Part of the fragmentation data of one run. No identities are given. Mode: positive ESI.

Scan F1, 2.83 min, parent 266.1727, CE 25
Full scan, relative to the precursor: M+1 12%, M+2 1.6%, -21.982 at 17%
220.168 2%
266.173 100%

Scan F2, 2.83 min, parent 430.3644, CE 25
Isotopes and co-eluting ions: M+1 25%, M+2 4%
83.103 87%
125.123 80%
129.091 100%
160.964 81%
161.961 95%
271.265 86%
330.754 88%
403.263 99%

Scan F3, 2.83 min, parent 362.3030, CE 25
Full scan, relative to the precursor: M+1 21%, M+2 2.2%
149.971 2%
188.217 2%
201.933 2%
234.747 2%
259.029 2%
350.689 2%
354.835 2%
362.303 100%

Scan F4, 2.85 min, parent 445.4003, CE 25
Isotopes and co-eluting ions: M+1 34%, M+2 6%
79.913 29%
86.812 30%
97.482 100%
338.482 34%
371.156 31%
440.086 38%

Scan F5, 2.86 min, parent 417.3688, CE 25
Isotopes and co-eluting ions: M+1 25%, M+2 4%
81.071 52%
95.086 100%
119.086 74%
120.090 87%
121.093 68%
175.147 54%

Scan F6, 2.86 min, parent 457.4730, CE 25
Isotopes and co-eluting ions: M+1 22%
212.238 19%
213.942 3%
228.232 95%
256.264 100%
327.678 3%
457.474 34%

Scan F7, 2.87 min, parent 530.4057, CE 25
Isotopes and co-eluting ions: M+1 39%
104.108 11%
184.073 8%
185.775 3%
195.959 3%
228.232 55%
264.210 3%
371.069 3%
471.281 5%
530.406 100%

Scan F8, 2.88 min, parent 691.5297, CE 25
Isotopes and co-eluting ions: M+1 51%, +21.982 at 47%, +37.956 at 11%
76.837 7%
131.290 3%
380.324 4%
691.531 100%

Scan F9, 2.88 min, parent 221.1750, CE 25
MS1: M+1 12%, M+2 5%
81.019 97%
81.070 10%
90.977 100%
94.027 80%
108.043 16%
136.074 14%
138.049 9%
150.090 17%
164.105 11%
192.136 11%

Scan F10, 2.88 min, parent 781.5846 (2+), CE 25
87.045 32%
97.482 56%
99.081 28%
102.937 9%
108.086 19%
115.076 45%
117.091 100%
121.071 10%
137.107 11%
157.123 24%
171.325 12%
175.133 60%
233.175 45%
263.240 12%
351.451 11%
421.355 11%
1501.859 11%

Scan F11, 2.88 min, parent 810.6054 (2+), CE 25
75.154 9%
76.002 9%
79.964 10%
81.589 9%
87.045 30%
97.484 15%
98.007 11%
99.081 23%
101.097 16%
108.086 35%
115.076 49%
117.091 100%
157.123 34%
175.133 65%
214.697 10%
233.175 46%
349.259 13%
565.970 13%
964.732 12%
1204.131 12%
1211.013 13%
1495.254 13%

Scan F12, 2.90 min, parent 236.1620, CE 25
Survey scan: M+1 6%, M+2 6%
80.998 7%
218.154 7%
236.163 100%

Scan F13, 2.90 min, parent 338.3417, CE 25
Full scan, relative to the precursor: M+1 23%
81.071 16%
83.086 31%
88.113 83%
95.072 10%
95.086 28%
97.102 29%
109.101 10%
111.117 20%
114.092 13%
149.132 16%
164.169 12%
303.305 27%
321.316 26%
335.219 13%
338.341 100%

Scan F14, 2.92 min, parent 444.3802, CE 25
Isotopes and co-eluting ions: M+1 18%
87.095 75%
108.844 82%
116.158 100%
278.905 90%

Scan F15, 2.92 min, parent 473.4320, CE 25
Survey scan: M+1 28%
86.274 36%
88.113 75%
90.886 34%
90.893 36%
93.500 34%
95.832 37%
97.484 100%
108.560 43%
109.338 36%
159.409 34%
165.644 36%

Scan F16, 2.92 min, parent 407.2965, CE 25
86.978 14%
93.918 13%
95.920 14%
248.162 29%
249.165 45%
266.172 38%
267.176 100%
288.873 11%
361.326 44%

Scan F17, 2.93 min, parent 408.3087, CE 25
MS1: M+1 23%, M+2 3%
81.019 100%
94.027 35%
95.035 2%
108.043 7%
122.058 6%
136.074 15%
150.089 13%
164.105 15%
178.120 17%
191.167 2%
192.136 13%
206.152 13%
221.175 31%
236.163 3%
248.162 9%
250.151 3%
250.178 98%
266.173 29%
268.180 3%
362.302 5%
406.290 5%

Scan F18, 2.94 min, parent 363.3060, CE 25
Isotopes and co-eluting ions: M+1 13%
82.563 7%
97.483 21%
97.804 8%
116.246 8%
117.982 7%
348.470 8%
363.306 100%

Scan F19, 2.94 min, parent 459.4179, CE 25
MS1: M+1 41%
81.167 42%
97.484 100%
104.459 43%
157.973 52%
177.239 50%
351.306 54%

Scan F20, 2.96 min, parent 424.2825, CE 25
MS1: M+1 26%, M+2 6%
90.977 23%
96.993 100%
124.889 22%
220.935 28%
226.969 22%
237.148 39%
239.149 31%
278.952 25%
309.707 21%

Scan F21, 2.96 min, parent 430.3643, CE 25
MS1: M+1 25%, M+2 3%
97.480 100%
101.396 48%
104.661 50%
180.738 56%

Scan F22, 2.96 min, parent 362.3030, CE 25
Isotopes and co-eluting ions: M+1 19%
83.991 2%
101.014 2%
223.999 2%
297.085 3%
303.106 2%
350.671 2%
362.303 100%

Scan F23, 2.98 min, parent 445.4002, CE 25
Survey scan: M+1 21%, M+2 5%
176.993 83%
213.272 93%
338.902 83%
378.298 87%
443.870 100%

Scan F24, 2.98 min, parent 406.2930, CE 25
124.950 5%
176.995 4%
248.163 55%
266.173 100%
360.324 68%
368.192 5%
406.291 41%

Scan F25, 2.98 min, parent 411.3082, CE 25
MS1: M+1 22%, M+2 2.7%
79.254 1%
97.481 3%
126.338 1%
144.200 1%
272.492 2%
330.354 2%
411.309 100%

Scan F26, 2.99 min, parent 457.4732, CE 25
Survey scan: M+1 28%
118.101 5%
128.926 4%
138.962 4%
196.969 7%
200.201 9%
228.232 94%
256.263 100%
284.296 8%
457.475 36%

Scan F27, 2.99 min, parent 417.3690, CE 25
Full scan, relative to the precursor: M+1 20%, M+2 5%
119.086 42%
148.027 17%
148.076 100%
369.190 16%
391.883 17%

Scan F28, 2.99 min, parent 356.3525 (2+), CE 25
90.977 4%
95.367 3%
97.483 6%
98.097 3%
111.117 4%
156.310 4%
288.924 4%
298.133 4%
338.342 100%
338.378 7%
356.352 70%

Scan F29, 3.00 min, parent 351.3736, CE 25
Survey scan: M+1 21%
90.977 10%
102.128 27%
223.018 5%
233.211 5%
323.819 5%
332.776 6%
351.373 100%

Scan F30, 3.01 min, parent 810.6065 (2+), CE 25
87.045 46%
97.483 22%
99.081 32%
101.097 28%
108.086 26%
115.076 50%
117.091 100%
137.108 17%
157.122 22%
175.133 79%
204.154 14%
222.556 11%
230.982 11%
233.175 33%
420.482 14%
675.175 14%
952.569 13%
1012.803 15%
1173.802 16%

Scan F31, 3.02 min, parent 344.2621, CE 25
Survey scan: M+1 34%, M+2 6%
83.086 12%
95.086 15%
131.896 12%
240.269 41%
243.293 13%
298.258 13%
327.236 19%
344.261 100%

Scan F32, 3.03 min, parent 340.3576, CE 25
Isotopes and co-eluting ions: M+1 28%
291.914 4%
334.824 5%
340.358 100%

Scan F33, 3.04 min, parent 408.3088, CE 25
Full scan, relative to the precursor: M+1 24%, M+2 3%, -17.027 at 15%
81.019 100%
94.027 58%
125.921 34%
250.179 100%

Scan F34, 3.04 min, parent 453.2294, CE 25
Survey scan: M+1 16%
95.087 4%
102.128 100%
187.037 5%
192.179 5%
203.895 4%
218.803 5%
316.868 9%
348.651 5%
426.989 5%

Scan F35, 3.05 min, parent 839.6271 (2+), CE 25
87.045 28%
89.282 12%
97.481 20%
97.486 12%
99.081 25%
108.086 22%
115.075 17%
117.092 100%
131.704 12%
157.122 18%
175.133 41%
205.606 16%
233.175 27%
295.872 13%
472.282 14%
495.453 13%
704.527 15%

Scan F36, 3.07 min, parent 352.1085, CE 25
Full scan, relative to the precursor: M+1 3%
77.001 4%
102.128 100%

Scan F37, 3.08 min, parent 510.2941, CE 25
86.097 4%
104.108 100%
167.980 11%
184.074 11%
449.240 24%
510.293 19%

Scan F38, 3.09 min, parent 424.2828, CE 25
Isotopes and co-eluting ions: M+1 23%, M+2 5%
96.993 100%
133.086 26%
136.172 24%
165.810 25%
220.936 34%
237.147 29%
383.387 29%
416.728 29%

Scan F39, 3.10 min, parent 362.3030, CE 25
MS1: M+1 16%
149.122 3%
276.947 3%
353.167 3%
362.303 100%

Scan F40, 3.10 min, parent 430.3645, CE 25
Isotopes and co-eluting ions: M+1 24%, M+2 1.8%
82.859 85%
84.346 94%
98.223 100%
100.781 94%
135.446 94%
191.587 92%
257.316 94%

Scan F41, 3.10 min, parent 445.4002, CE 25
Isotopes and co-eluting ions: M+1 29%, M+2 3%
82.320 79%
82.787 100%
97.484 93%
103.861 89%
127.403 87%
137.992 90%
153.574 100%
352.641 90%

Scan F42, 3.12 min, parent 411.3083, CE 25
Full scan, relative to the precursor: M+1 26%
240.234 2%
259.816 2%
313.936 2%
411.309 100%

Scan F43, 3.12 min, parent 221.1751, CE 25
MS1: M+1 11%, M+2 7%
81.019 51%
81.071 7%
90.977 100%
94.027 39%
108.041 7%
109.101 7%
161.097 7%
164.105 11%
175.111 7%
203.180 12%

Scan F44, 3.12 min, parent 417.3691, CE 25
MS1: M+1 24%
97.479 45%
97.484 100%
100.337 48%
119.086 61%
200.559 49%
343.262 51%

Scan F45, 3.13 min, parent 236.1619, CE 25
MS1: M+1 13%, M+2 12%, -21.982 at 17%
210.223 6%
236.163 100%

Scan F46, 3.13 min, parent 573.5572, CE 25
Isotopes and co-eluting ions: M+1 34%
97.481 6%
120.570 4%
129.018 3%
256.264 100%
365.911 4%
372.523 5%

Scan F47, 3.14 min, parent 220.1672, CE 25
90.977 44%
97.033 15%
106.875 17%
187.087 18%
220.168 100%

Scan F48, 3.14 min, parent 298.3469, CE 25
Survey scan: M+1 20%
84.081 44%
85.101 74%
280.236 88%
298.346 100%

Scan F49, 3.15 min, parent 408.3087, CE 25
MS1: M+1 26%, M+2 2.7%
81.019 100%
94.027 46%
108.043 8%
122.058 7%
136.074 7%
150.089 15%
164.105 12%
178.120 13%
192.136 17%
206.152 9%
221.175 27%
248.162 6%
250.178 83%
266.174 11%
346.699 6%

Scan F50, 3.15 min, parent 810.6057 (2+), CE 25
87.045 36%
97.065 12%
99.081 37%
101.097 22%
108.086 27%
115.076 54%
117.091 100%
133.086 15%
157.122 31%
175.133 65%
182.088 13%
212.994 14%
227.202 73%
228.205 16%
233.175 48%
333.867 14%
569.114 14%
636.167 14%
672.872 13%
895.814 13%
919.753 14%
953.059 16%

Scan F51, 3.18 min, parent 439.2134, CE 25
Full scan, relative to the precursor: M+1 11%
88.113 36%
102.128 100%
241.096 8%
322.287 8%

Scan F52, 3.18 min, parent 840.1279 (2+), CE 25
80.139 10%
87.045 39%
97.483 10%
99.081 26%
101.097 18%
108.086 29%
115.076 44%
117.091 100%
118.816 10%
144.617 10%
157.123 23%
175.133 48%
217.130 10%
233.175 45%
250.306 12%
388.067 12%
649.662 11%
684.746 10%
770.017 10%
772.802 10%
865.360 10%
1212.037 13%

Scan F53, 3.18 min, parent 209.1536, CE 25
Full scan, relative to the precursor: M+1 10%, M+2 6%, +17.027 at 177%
79.055 15%
81.071 77%
83.050 15%
83.086 14%
91.055 13%
93.071 24%
95.086 100%
97.065 16%
107.086 27%
109.102 14%
121.101 17%
131.086 19%
133.101 12%
135.081 17%
149.096 16%
149.133 35%
163.112 12%
163.148 15%
165.127 12%
173.132 57%
191.143 29%
209.153 94%

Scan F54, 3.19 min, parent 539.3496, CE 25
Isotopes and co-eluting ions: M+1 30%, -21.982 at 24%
188.825 3%
210.221 4%
409.286 3%
492.448 6%
539.348 100%

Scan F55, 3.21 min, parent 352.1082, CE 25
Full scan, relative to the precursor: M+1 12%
102.128 100%
109.090 5%
145.090 4%
154.911 4%

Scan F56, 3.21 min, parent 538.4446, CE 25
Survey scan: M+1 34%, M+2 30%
80.948 4%
167.851 4%
180.130 5%
184.073 6%
222.748 4%
231.965 4%
232.801 4%
312.079 4%
351.324 10%
377.338 15%
417.370 12%
473.436 8%
491.443 52%
538.443 100%

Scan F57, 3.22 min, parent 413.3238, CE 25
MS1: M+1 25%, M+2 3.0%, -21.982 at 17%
413.208 1%
413.324 100%
413.437 1%

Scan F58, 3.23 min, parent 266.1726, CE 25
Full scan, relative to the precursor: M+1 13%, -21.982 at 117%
220.168 3%
266.173 100%

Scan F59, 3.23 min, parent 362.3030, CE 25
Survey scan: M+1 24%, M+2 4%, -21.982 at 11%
76.013 3%
97.480 4%
114.744 3%
157.797 4%
169.704 4%
201.535 5%
345.090 4%
362.304 100%

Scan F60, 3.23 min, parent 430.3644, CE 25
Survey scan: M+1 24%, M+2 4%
121.140 65%
139.021 68%
174.149 100%
297.279 73%

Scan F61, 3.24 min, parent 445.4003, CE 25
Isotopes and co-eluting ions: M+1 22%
76.533 66%
97.481 100%
119.209 63%
226.612 67%

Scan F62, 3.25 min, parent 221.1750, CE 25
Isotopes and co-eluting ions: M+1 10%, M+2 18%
81.019 21%
82.987 10%
90.977 100%
94.027 19%
118.869 8%
133.101 8%
177.819 8%
221.172 13%

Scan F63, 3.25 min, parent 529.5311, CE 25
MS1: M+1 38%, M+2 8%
104.108 9%
184.073 11%
256.264 100%

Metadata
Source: Homo sapiens
Instrument: Thermo Q Exactive Orbitrap
Sample: material: renal cancer cells; strain: RCC4; method: positive ion mode; extract: methanol-chloroform lipid extraction; genotype: STBD1 knockdown (shSTBD1); medium: DMEM with 10% fetal bovine serum
Project: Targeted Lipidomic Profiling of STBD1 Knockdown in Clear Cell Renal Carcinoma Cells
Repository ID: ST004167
